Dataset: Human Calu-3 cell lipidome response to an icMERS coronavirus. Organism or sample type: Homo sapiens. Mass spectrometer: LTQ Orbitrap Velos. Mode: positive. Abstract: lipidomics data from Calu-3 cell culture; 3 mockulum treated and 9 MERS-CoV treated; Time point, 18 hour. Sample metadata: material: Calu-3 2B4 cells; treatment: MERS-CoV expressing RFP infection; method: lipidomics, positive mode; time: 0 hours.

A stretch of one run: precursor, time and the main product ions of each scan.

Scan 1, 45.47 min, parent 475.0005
BEGIN PEAKS
	321.8039/3
	363.2496/15
	376.4031/11
	387.4110/5
	416.3715/4
	417.4368/21
	418.4055/26
	419.2711/100
	433.4232/6
	438.5068/5
	439.5256/7
	443.4838/6
	456.4948/25
	457.4370/70
	458.2837/11
	459.1140/15
	460.1286/7
	466.3556/6
END PEAKS

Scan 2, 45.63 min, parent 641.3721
BEGIN PEAKS
	91.1223/4
	115.8961/3
	146.9816/100
	211.2062/6
	241.9378/4
	283.2641/5
	283.8725/4
	334.0763/3
	334.0863/3
	392.3145/4
	451.0815/4
	495.4396/38
	517.4205/29
	607.9072/4
END PEAKS

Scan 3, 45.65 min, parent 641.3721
BEGIN PEAKS
	195.0386/4
	283.2526/2
	469.4419/7
	495.5003/19
	517.4484/100
	538.4326/2
	567.5012/2
	581.5216/3
	597.3309/3
	599.6303/2
	622.9519/2
	623.6636/16
	624.6785/21
	632.7485/2
	633.3537/2
END PEAKS

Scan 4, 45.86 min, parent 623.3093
BEGIN PEAKS
	249.2835/7
	267.2220/92
	284.3560/3
	322.0323/58
	371.1471/3
	563.5522/4
	564.4803/2
	565.5710/4
	567.3460/15
	587.6899/2
	588.5908/2
	604.4975/13
	605.7744/57
	606.4001/100
END PEAKS

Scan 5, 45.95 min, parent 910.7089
BEGIN PEAKS
	282.9840/22
	284.0742/13
	285.0979/10
	626.4807/7
	628.7464/14
	648.7110/51
	649.5900/51
	650.5658/100
	651.8178/15
	723.7372/10
	724.7206/15
	790.8665/9
	791.6567/15
	825.6049/9
	826.6253/8
	850.7917/7
	866.9294/15
	893.0151/12
END PEAKS

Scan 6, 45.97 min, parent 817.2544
BEGIN PEAKS
	184.0730/100
	234.0664/10
	324.3317/8
	384.0826/11
	461.2047/34
	463.2170/37
	633.4232/12
	710.1275/9
	710.3921/9
	740.6523/9
	745.0895/9
END PEAKS

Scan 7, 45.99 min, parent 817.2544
BEGIN PEAKS
	183.9574/42
	265.1904/7
	461.1750/67
	463.2816/61
	499.4943/8
	632.5660/15
	676.9105/10
	700.6834/7
	733.2629/9
	740.6431/7
	756.5287/7
	757.5270/20
	758.5167/17
	759.6917/15
	773.5489/7
	798.8066/13
	799.7056/100
	800.8312/33
END PEAKS

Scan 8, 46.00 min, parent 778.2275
BEGIN PEAKS
	183.9643/22
	280.9847/16
	355.0429/15
	357.1520/14
	371.0815/22
	372.0758/12
	373.0481/17
	429.0757/16
	430.0847/12
	431.0607/22
	445.1196/10
	447.1402/21
	503.0591/18
	504.1220/18
	505.1104/51
	521.1162/14
	742.5190/22
	743.1880/100
END PEAKS

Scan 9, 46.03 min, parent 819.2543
BEGIN PEAKS
	184.0955/34
	459.5245/23
	461.3757/25
	462.3611/32
	481.3606/26
	507.4042/62
	633.6315/20
	634.7188/66
	677.8014/36
	721.7360/30
	723.6988/29
	738.6170/21
	759.6429/49
	760.4016/19
	776.4051/19
	782.9532/18
	800.8977/49
	801.7611/100
END PEAKS

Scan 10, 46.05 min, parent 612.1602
BEGIN PEAKS
	147.0659/3
	149.0447/6
	207.0320/8
	223.0633/73
	225.0424/16
	266.9988/7
	281.0505/80
	285.0092/5
	297.0823/8
	299.0611/43
	355.0690/100
	357.0668/3
	400.9825/4
	550.3314/13
	551.3249/2
END PEAKS

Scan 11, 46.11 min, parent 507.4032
BEGIN PEAKS
	223.0869/4
	225.0229/8
	253.0579/4
	271.0337/4
	381.3195/4
	419.3954/5
	433.5162/5
	447.4406/10
	448.3253/8
	449.7654/15
	451.4296/3
	461.4286/4
	471.5417/12
	475.4152/5
	488.4822/6
	489.4753/100
	490.3970/16
	498.6663/4
END PEAKS

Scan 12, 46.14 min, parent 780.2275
BEGIN PEAKS
	124.9998/5
	184.0730/83
	185.0768/10
	227.2002/96
	255.2314/100
	283.2633/2
END PEAKS

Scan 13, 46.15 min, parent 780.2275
BEGIN PEAKS
	183.9967/26
	227.1253/75
	255.1811/87
	283.1383/18
	299.0659/8
	357.0932/11
	372.0658/9
	373.1351/17
	431.1100/16
	447.2172/16
	449.1342/11
	505.1337/19
	506.1317/14
	507.2186/28
	721.5403/13
	743.9719/16
	745.1821/100
	762.6447/10
END PEAKS

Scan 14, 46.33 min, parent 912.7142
BEGIN PEAKS
	370.2720/10
	544.4946/9
	573.4494/10
	651.7408/27
	652.6173/100
	723.7495/10
	726.6884/9
	767.4427/9
	782.5027/9
	825.7088/26
	826.6852/15
	827.5792/29
	828.5822/16
	835.0895/9
	854.6935/9
	855.5398/9
	868.1314/9
	894.6440/42
END PEAKS

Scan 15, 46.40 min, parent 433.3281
BEGIN PEAKS
	85.0560/32
	99.1132/16
	127.0136/49
	141.0117/60
	148.9478/64
	167.1664/4
	275.1335/85
	289.1718/100
	293.1864/30
	307.2495/23
	320.9482/17
	323.0509/11
	345.1861/5
	373.3134/3
	375.4452/5
	389.4711/5
	415.4527/50
	416.3324/16
END PEAKS

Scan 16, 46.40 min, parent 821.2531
BEGIN PEAKS
	120.9659/50
	126.1196/6
	147.0312/6
	184.0728/74
	195.0014/14
	222.0136/13
	339.2886/100
	361.2712/10
	363.2892/87
	385.2717/31
	447.6600/7
	450.9707/8
	457.2253/6
	459.2478/62
	483.2467/59
	509.2700/10
	622.4840/8
	723.5313/9
END PEAKS

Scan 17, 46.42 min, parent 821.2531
BEGIN PEAKS
	385.3341/6
	457.4386/3
	459.2313/58
	483.2549/100
	485.3603/6
	509.4029/4
	626.3170/9
	627.0510/26
	649.6310/5
	701.6625/4
	718.4581/3
	723.5735/11
	736.7089/5
	739.6003/3
	761.6838/7
	762.6080/6
	763.6283/3
	803.6796/25
END PEAKS

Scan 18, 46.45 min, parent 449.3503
BEGIN PEAKS
	85.0440/32
	86.0788/15
	99.0491/25
	100.0589/14
	141.0422/85
	142.0914/68
	143.1060/20
	149.0315/7
	150.0650/3
	287.8244/3
	289.1697/42
	290.2045/100
	291.1819/97
	307.2415/9
	308.2242/19
	309.2224/24
	391.4720/4
	431.4058/29
END PEAKS

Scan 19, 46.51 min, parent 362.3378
BEGIN PEAKS
	209.2022/4
	229.2012/5
	255.2371/7
	261.2629/3
	264.1925/5
	265.3118/5
	288.2590/4
	302.3572/6
	304.0810/4
	306.3462/17
	315.3855/4
	318.2425/3
	319.3904/11
	320.2341/4
	344.2447/32
	345.3471/17
	353.4193/4
	362.3426/100
END PEAKS

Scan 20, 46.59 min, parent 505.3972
BEGIN PEAKS
	279.2783/5
	280.9998/10
	282.0337/6
	283.1102/8
	375.3170/5
	389.4702/6
	416.1322/5
	417.2499/16
	429.4045/5
	443.4633/7
	446.3741/8
	447.3307/5
	475.4103/10
	477.5383/5
	487.4616/100
	488.4621/15
	496.2090/5
	497.5831/5
END PEAKS

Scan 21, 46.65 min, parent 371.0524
BEGIN PEAKS
	128.8967/6
	146.9632/6
	195.0161/32
	203.1912/4
	241.1786/6
	259.2341/15
	287.0479/3
	289.1655/3
	295.0397/15
	310.9650/15
	313.2297/4
	315.3183/3
	329.0563/100
	340.4079/4
	352.4295/11
	353.2170/29
	354.3341/6
	355.1533/34
END PEAKS

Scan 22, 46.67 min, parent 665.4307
BEGIN PEAKS
	471.3801/2
	541.5273/4
	553.3017/3
	591.4003/12
	609.3907/37
	647.4684/100
END PEAKS

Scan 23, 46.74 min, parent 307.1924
BEGIN PEAKS
	85.1171/17
	99.1030/5
	141.1128/15
	148.9360/100
	166.9630/30
	205.1659/2
	247.1972/2
	261.2656/2
	289.1413/25
	290.2657/2
END PEAKS

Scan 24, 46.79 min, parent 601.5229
BEGIN PEAKS
	145.0406/7
	163.1059/9
	173.1356/6
	174.9933/8
	203.1814/7
	239.1355/18
	271.2037/11
	289.1941/22
	313.2527/12
	319.2791/6
	327.2935/7
	339.2763/14
	345.2402/76
	527.5274/13
	545.4635/9
	583.4481/17
	584.4317/7
	601.5176/100
END PEAKS

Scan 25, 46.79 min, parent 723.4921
BEGIN PEAKS
	146.9817/26
	184.0722/4
	500.4808/7
	540.4736/100
	664.4659/9
END PEAKS

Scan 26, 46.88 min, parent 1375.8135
BEGIN PEAKS
	699.4925/40
	726.4250/39
	791.7141/79
	809.4243/31
	845.5430/39
	885.5032/34
	901.8379/38
	904.6019/44
	905.4772/42
	945.7329/100
	1022.8099/54
	1155.1033/70
	1272.1803/35
	1278.9985/38
	1316.2441/48
	1344.6243/32
	1356.2096/40
	1357.1967/53
END PEAKS

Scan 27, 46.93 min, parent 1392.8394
BEGIN PEAKS
	542.3348/31
	589.2825/19
	694.3129/26
	706.7489/100
	726.7743/24
	882.7625/19
	885.1102/37
	976.4730/25
	1051.1508/18
	1103.5543/36
	1124.7551/26
	1137.4001/74
	1228.0082/18
	1231.6569/17
	1247.7925/21
	1265.6422/19
	1319.9822/71
	1320.7534/35
END PEAKS

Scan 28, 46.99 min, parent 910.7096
BEGIN PEAKS
	283.1177/26
	311.3235/26
	585.3304/29
	648.6360/37
	650.6246/50
	651.6751/28
	726.1462/29
	793.6243/34
	794.6136/44
	823.5838/33
	825.9324/32
	826.5591/44
	847.5445/29
	850.7161/55
	874.8747/26
	879.4146/25
	892.6338/100
	893.7891/74
END PEAKS

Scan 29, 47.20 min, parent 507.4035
BEGIN PEAKS
	207.1828/4
	225.0976/5
	253.0435/4
	271.1414/3
	311.3585/3
	349.1744/3
	385.4272/3
	409.3791/3
	419.4309/3
	433.5063/5
	447.4349/11
	449.6606/7
	451.4449/5
	461.5351/6
	465.5497/3
	471.7011/9
	489.4733/100
	490.5578/10
END PEAKS

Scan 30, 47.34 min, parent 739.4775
BEGIN PEAKS
	184.1336/28
	227.2427/30
	228.1527/24
	255.2504/27
	256.2556/31
	257.3029/16
	303.3712/14
	344.3278/23
	364.3619/26
	375.3227/33
	376.4045/43
	641.7035/28
	665.7660/16
	679.4982/20
	680.5899/30
	681.6148/23
	721.5653/100
	722.5521/17
END PEAKS

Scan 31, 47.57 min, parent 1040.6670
BEGIN PEAKS
	518.8024/6
	536.6841/35
	554.5266/6
	698.7124/8
	716.6511/4
	860.7474/11
	878.6516/6
	894.6110/3
	900.5974/4
	929.7473/5
	940.5299/3
	942.5191/6
	953.4409/3
	955.7188/11
	981.3724/4
	982.6529/3
	988.5554/3
	1022.7294/100
END PEAKS

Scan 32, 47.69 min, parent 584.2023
BEGIN PEAKS
	237.0792/100
	238.0796/33
	239.0758/56
	311.0975/6
	312.0986/2
	313.0954/6
END PEAKS

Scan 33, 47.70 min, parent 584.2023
BEGIN PEAKS
	237.0369/19
	238.0310/8
	239.0215/12
	313.0800/3
	373.0967/5
	535.1155/100
END PEAKS

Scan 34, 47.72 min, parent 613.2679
BEGIN PEAKS
	203.2021/3
	221.2367/2
	239.1577/55
	269.2490/5
	327.2923/90
	340.0063/29
	594.5753/8
	595.6029/21
	596.2665/100
END PEAKS

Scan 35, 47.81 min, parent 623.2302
BEGIN PEAKS
	283.2570/7
	313.3320/15
	339.3800/7
	505.3549/14
	511.3754/15
	535.0091/8
	547.5312/8
	549.3495/15
	562.8130/7
	563.6191/24
	565.4036/16
	566.5463/15
	567.4521/63
	579.4751/9
	591.6172/8
	604.7562/47
	605.6827/100
	606.5862/32
END PEAKS

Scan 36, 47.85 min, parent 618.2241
BEGIN PEAKS
	335.3098/7
	359.2599/5
	473.4383/7
	502.4664/7
	505.5410/6
	519.4835/5
	529.5928/9
	557.5271/19
	558.4530/13
	559.5815/10
	560.6173/10
	571.6685/5
	573.5776/7
	582.4767/9
	583.5894/9
	599.6020/100
	600.5557/83
	601.5110/28
END PEAKS

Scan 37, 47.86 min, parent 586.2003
BEGIN PEAKS
	237.0128/10
	238.0146/8
	239.0192/17
	240.0077/6
	241.0349/4
	269.2085/3
	313.0711/3
	373.0882/3
	375.0692/4
	535.0609/3
	536.3187/11
	537.1654/100
END PEAKS

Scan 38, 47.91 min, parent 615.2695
BEGIN PEAKS
	239.1885/29
	240.2561/8
	241.1669/8
	327.3013/19
	328.2948/26
	329.3300/3
	340.0282/4
	341.0205/6
	341.9926/13
	596.4794/10
	598.1575/100
	607.1399/3
END PEAKS

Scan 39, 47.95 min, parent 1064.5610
BEGIN PEAKS
	167.1785/46
	181.7841/38
	186.9512/50
	239.8884/42
	243.2981/34
	340.6739/43
	393.1745/40
	405.1974/56
	423.9731/43
	428.0149/41
	448.4912/41
	590.2381/47
	740.4759/49
	814.8003/40
	858.1026/40
	888.4343/39
	901.5998/100
END PEAKS

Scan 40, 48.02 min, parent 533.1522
BEGIN PEAKS
	237.0535/100
	311.0821/25
	429.2015/4
	451.0629/2
	473.3204/3
	514.5929/7
	515.4897/24
	516.5690/5
	524.9771/5
END PEAKS

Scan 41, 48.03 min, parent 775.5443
BEGIN PEAKS
	102.8758/2
	121.1019/2
	125.0004/3
	167.9249/2
	184.0731/100
	185.0764/13
	271.1381/2
	320.8949/3
	339.2882/23
	576.5051/5
	742.6578/3
END PEAKS

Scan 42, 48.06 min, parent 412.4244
BEGIN PEAKS
	97.1004/8
	100.9369/4
	111.1155/6
	141.9161/5
	142.8802/5
	149.0313/4
	171.0056/8
	189.0161/25
	205.0561/5
	217.0180/11
	218.0223/13
	224.9051/5
	300.3254/53
	301.1404/100
	310.2314/6
	315.7851/5
	390.1433/5
	394.4039/17
END PEAKS

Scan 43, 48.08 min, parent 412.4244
BEGIN PEAKS
	216.9843/18
	218.0429/16
	272.2213/6
	280.2202/5
	301.2341/43
	310.3307/6
	334.2910/5
	339.3324/5
	340.3748/5
	342.3306/22
	352.2548/12
	353.3907/4
	354.2242/5
	366.4042/7
	370.4136/6
	377.4362/27
	394.3569/100
	395.3830/52
END PEAKS

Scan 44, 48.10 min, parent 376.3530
BEGIN PEAKS
	138.1534/9
	222.1932/7
	247.1884/8
	257.1796/9
	316.3203/23
	317.2716/7
	318.1039/6
	320.2555/16
	321.1950/7
	322.8218/10
	331.3628/9
	334.1030/16
	340.2486/10
	341.2959/14
	348.2644/11
	358.2845/100
	359.3120/61
	360.2730/8
END PEAKS

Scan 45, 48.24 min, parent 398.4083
BEGIN PEAKS
	170.2079/11
	199.1175/12
	268.3145/7
	299.1202/57
	309.3855/6
	325.3114/5
	328.3543/9
	338.3433/11
	339.2705/4
	340.2870/6
	341.3777/6
	353.2886/5
	356.3724/5
	362.3972/5
	366.3559/10
	380.3945/100
	381.3750/47
	382.2892/5
END PEAKS

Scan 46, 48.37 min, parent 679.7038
BEGIN PEAKS
	124.9997/3
	184.0729/100
	185.0766/15
	340.3567/77
END PEAKS

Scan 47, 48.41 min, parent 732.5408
BEGIN PEAKS
	183.9483/100
	184.9713/25
	185.9641/10
	714.6005/3
END PEAKS

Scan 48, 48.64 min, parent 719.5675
BEGIN PEAKS
	183.9967/100
	184.9362/2
	483.3481/3
	701.6165/19
END PEAKS

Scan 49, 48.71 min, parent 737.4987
BEGIN PEAKS
	184.0578/71
	379.4289/17
	452.9832/15
	482.4453/63
	483.5169/62
	552.6447/21
	596.5805/100
	639.6257/60
	664.6048/12
	676.9007/13
	677.6597/41
	678.7079/49
	679.6104/56
	691.6109/16
	702.9441/13
	719.1797/36
	719.7896/65
	720.5315/14
END PEAKS

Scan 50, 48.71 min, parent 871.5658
BEGIN PEAKS
	90.0546/6
	95.0844/8
	101.0531/6
	184.0734/23
	252.8371/7
	261.0380/13
	283.0186/100
	287.2377/10
	313.2518/15
	369.2789/12
	454.9544/7
	505.2315/17
	555.5142/6
	589.5187/17
	611.5405/71
	770.4805/8
	860.2616/6
	866.6839/6
END PEAKS

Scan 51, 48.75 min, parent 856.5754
BEGIN PEAKS
	184.0388/100
	184.9732/18
	186.0366/4
	287.0525/4
	463.1953/2
	528.5012/2
	531.6130/4
	639.7200/2
	668.8000/2
	671.5933/5
	715.6028/3
	769.6002/8
	792.6788/3
	796.8539/2
	797.5730/8
	838.8775/20
	839.7750/3
END PEAKS

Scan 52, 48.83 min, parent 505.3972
BEGIN PEAKS
	221.1188/8
	281.1308/8
	282.1019/5
	283.0790/14
	284.1997/4
	300.1848/5
	301.1501/6
	415.2611/5
	417.1578/16
	445.4898/10
	447.3693/12
	449.2057/24
	461.6619/5
	486.5706/8
	487.5696/100
	488.4803/16
	489.2875/5
	497.0033/13
END PEAKS

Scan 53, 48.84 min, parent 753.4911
BEGIN PEAKS
	146.9816/100
	147.9855/3
	184.0730/86
	185.0767/7
	547.4700/28
	548.4751/33
	569.4525/40
	570.4561/57
	644.7420/2
	693.4471/9
	694.4479/16
END PEAKS

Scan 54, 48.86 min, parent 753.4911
BEGIN PEAKS
	184.0542/8
	569.5362/8
	570.4871/15
	612.7628/3
	655.6123/2
	680.5413/2
	693.4947/41
	694.4854/100
	695.6808/5
	735.7231/5
	736.5630/4
END PEAKS

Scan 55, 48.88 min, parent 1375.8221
BEGIN PEAKS
	366.1816/33
	512.4309/85
	667.6465/32
	683.9060/40
	743.7606/26
	803.6237/30
	910.7507/28
	988.8066/35
	1014.9218/30
	1072.6984/32
	1229.8770/66
	1233.4792/100
	1243.9126/50
	1281.3965/32
	1290.8629/40
	1300.0399/28
	1357.9192/74
	1359.5304/69
END PEAKS

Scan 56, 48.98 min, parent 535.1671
BEGIN PEAKS
	151.0308/4
	341.3323/3
	395.3650/3
	423.2843/4
	461.3457/3
	473.4995/3
	475.4824/6
	476.4551/5
	477.4158/7
	478.4017/3
	479.2824/50
	489.5459/5
	491.4969/3
	493.5323/3
	503.6953/4
	516.6079/30
	517.4636/100
	518.3528/14
END PEAKS

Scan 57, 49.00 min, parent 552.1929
BEGIN PEAKS
	237.0336/6
	239.1726/5
	240.1912/3
	270.0013/3
	271.1296/7
	470.3529/11
	492.4458/7
	494.4415/9
	495.3160/8
	496.3185/23
	503.1161/53
	516.7957/3
	517.4733/3
	524.4441/5
	533.4922/22
	534.6528/67
	535.3090/100
	536.2644/4
END PEAKS

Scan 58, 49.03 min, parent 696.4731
BEGIN PEAKS
	566.4446/2
	622.4670/4
	640.4475/6
	647.6196/3
	648.4576/77
	678.5554/11
	679.4835/100
END PEAKS

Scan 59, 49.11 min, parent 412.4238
BEGIN PEAKS
	170.9494/5
	216.9545/16
	218.0281/22
	282.2450/12
	300.3015/49
	301.1531/60
	338.3697/28
	339.2916/7
	351.4130/7
	352.2723/13
	354.3848/14
	355.3519/9
	356.2980/5
	367.4245/13
	370.3190/10
	377.3375/8
	394.2937/100
	395.4066/41
END PEAKS

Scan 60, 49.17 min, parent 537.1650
BEGIN PEAKS
	272.3061/3
	281.1320/7
	282.1908/13
	454.7903/3
	455.5487/4
	477.4726/11
	479.4380/7
	480.3360/16
	481.4013/9
	495.5169/4
	501.6097/5
	504.1774/15
	506.6544/17
	507.6828/6
	518.5730/79
	519.4797/100
	520.1738/45
	520.9108/5
END PEAKS

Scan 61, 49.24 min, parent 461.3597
BEGIN PEAKS
	99.0542/42
	113.0457/11
	141.0463/77
	148.9665/15
	155.0889/68
	167.0107/2
	287.3585/3
	289.1496/92
	303.0896/100
	307.1689/41
	321.1786/32
	443.4421/5
END PEAKS

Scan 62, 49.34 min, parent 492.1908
BEGIN PEAKS
	237.0271/100
	311.0622/12
	371.0953/5
	385.1252/3
	447.3629/7
	473.4940/4
	474.4296/5
	475.2367/4
END PEAKS

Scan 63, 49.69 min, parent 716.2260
BEGIN PEAKS
	147.0654/9
	149.0447/20
	163.0604/5
	184.0730/52
	207.0318/10
	221.0843/7
	223.0635/19
	225.0425/17
	237.0789/100
	266.9986/38
	281.0505/49
	285.0092/50
	299.0610/24
	311.0976/4
	324.9857/7
	341.0171/63
	355.0691/59
	359.0278/33
END PEAKS

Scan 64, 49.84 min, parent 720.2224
BEGIN PEAKS
	183.9909/100
	184.9961/20
	186.0025/2
	357.0469/4
	359.1023/3
	373.1365/5
	429.0602/3
	430.0973/4
	431.0620/14
	432.0850/9
	433.0626/12
	447.1381/7
	448.1661/3
	449.2018/5
	655.1476/3
	670.3337/5
	671.1600/22
	685.1444/14
END PEAKS

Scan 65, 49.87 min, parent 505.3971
BEGIN PEAKS
	179.1821/4
	223.1313/4
	281.1320/12
	283.0198/11
	301.1927/4
	377.4296/5
	417.2667/9
	444.8364/4
	445.4758/12
	447.3186/12
	459.4163/5
	461.5172/4
	469.4373/5
	486.8028/11
	487.4910/100
	488.4559/17
	489.2723/13
	496.9882/15
END PEAKS

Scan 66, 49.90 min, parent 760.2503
BEGIN PEAKS
	184.0106/100
	184.9005/4
	185.9907/3
	503.2755/2
	575.5793/17
	619.5677/16
	700.7204/2
	701.5555/3
	717.5089/18
	741.7008/3
	742.7665/5
END PEAKS

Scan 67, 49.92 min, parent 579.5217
BEGIN PEAKS
	123.0269/8
	134.9806/13
	137.0561/10
	149.0215/9
	151.0311/10
	165.0898/8
	237.1385/8
	239.1833/47
	240.1732/40
	247.2182/20
	248.1976/18
	265.2167/92
	266.1939/100
	267.2177/14
	321.2996/30
	322.2796/44
	323.2708/8
	504.5269/29
END PEAKS

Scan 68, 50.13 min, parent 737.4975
BEGIN PEAKS
	184.0730/100
	185.0767/13
	327.1733/3
	639.4392/19
END PEAKS

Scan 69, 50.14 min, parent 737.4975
BEGIN PEAKS
	183.9957/100
	185.0802/11
	481.1932/3
	552.6788/3
	639.5121/86
	679.5062/33
	719.6956/7
END PEAKS

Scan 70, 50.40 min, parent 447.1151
BEGIN PEAKS
	147.0654/10
	149.0229/5
	149.0446/20
	149.0622/4
	150.0439/3
	151.0417/6
	223.0644/2
	225.0564/3
	227.0401/3
	326.9833/6
	341.0169/19
	342.0178/18
	343.0150/100
	359.0274/9
	360.0288/9
	361.0255/55
	431.0863/9
END PEAKS

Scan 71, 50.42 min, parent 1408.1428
BEGIN PEAKS
	685.6627/3
	686.6633/3
	703.7311/94
	704.6529/100
	705.5983/28
	717.6826/3
	718.6694/4
	886.7084/53
	887.6687/82
	888.6361/28
END PEAKS

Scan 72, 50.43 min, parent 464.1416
BEGIN PEAKS
	147.0652/7
	149.0447/15
	149.0626/4
	150.0432/3
	151.0411/4
	225.0435/3
	227.0406/3
	326.9824/4
	341.0179/17
	342.0179/23
	343.0150/100
	359.0276/11
	360.0294/6
	361.0254/51
	431.0851/32
END PEAKS

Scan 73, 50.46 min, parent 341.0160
BEGIN PEAKS
	95.0851/1
	109.1008/1
	324.9863/21
	326.9654/1
	341.0174/100
END PEAKS

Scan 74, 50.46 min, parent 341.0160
BEGIN PEAKS
	81.0861/3
	95.0622/4
	97.0510/4
	109.0214/3
	111.1061/3
	123.0865/2
	249.2846/2
	267.2648/6
	285.2748/11
	323.3532/3
	324.9894/100
	341.0177/73
END PEAKS
